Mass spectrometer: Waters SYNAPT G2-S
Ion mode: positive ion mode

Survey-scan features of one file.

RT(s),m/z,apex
774,182.529,4.2e2
774,115.599,4.2e2
776,115.296,7.3e2
776,113.994,6.9e2
776,182.824,4.9e2
776,182.237,4.1e2
777,115.845,9.3e2
777,114.010,8.7e2
777,114.061,5.7e2
777,182.125,4.8e2
777,182.847,4.3e2
777,115.216,3.9e2
778,115.389,4.4e2
779,116.474,9.2e2
779,458.472,7.6e2
779,182.618,4.9e2
779,117.838,4.2e2
780,182.749,4.8e2
780,182.190,4.4e2
780,182.027,4.2e2
780,182.292,4.1e2
781,114.055,9.7e2
781,115.758,8.6e2
781,114.073,7.0e2
781,180.442,5.7e2
781,182.736,5.0e2
781,182.791,4.3e2
781,182.160,4.0e2
782,115.318,6.6e2
782,114.116,6.4e2
782,114.147,5.3e2
782,115.640,4.9e2
782,114.102,4.1e2
782,115.440,3.8e2
783,115.719,1.0e3
783,182.774,8.3e2
783,115.657,7.3e2
783,182.585,7.3e2
783,182.135,5.9e2
783,113.988,5.1e2
783,182.213,4.1e2
784,115.800,8.0e2
784,182.806,7.7e2
784,115.876,6.0e2
784,299.150,4.9e2
784,835.236,4.9e2
785,182.704,6.7e2
785,115.754,6.4e2
785,182.785,6.2e2
785,115.292,6.1e2
785,114.134,6.0e2
785,114.045,5.8e2
785,180.584,3.9e2
786,115.707,7.8e2
786,115.923,6.1e2
786,115.900,6.0e2
786,115.335,5.6e2
786,115.635,4.8e2
786,116.452,4.0e2
786,120.639,3.8e2
787,115.857,8.7e2
787,115.819,8.6e2
787,114.069,5.0e2
787,155.069,4.8e2
787,116.770,4.4e2
787,182.100,4.3e2
787,724.335,4.1e2
787,118.432,3.9e2
787,268.300,3.9e2
788,115.812,6.9e2
788,115.273,4.8e2
788,182.175,4.5e2
788,182.226,4.2e2
789,115.624,4.5e2
789,182.140,4.4e2
789,182.638,4.1e2
790,180.503,5.4e2
790,182.566,4.5e2
792,115.913,8.0e2
792,114.024,7.8e2
792,115.652,5.6e2
793,125.025,9.4e2
793,115.838,6.0e2
793,114.155,5.2e2
794,114.082,6.6e2
794,182.801,5.9e2
794,115.647,5.4e2
794,115.432,5.4e2
794,180.493,5.4e2
794,120.594,5.3e2
794,115.902,4.9e2
794,182.622,4.5e2
794,115.873,4.4e2
794,115.585,3.9e2
795,115.851,1.1e3
795,218.930,6.6e2
795,182.094,4.6e2
795,136.061,4.5e2
795,182.216,3.8e2
796,115.732,9.8e2
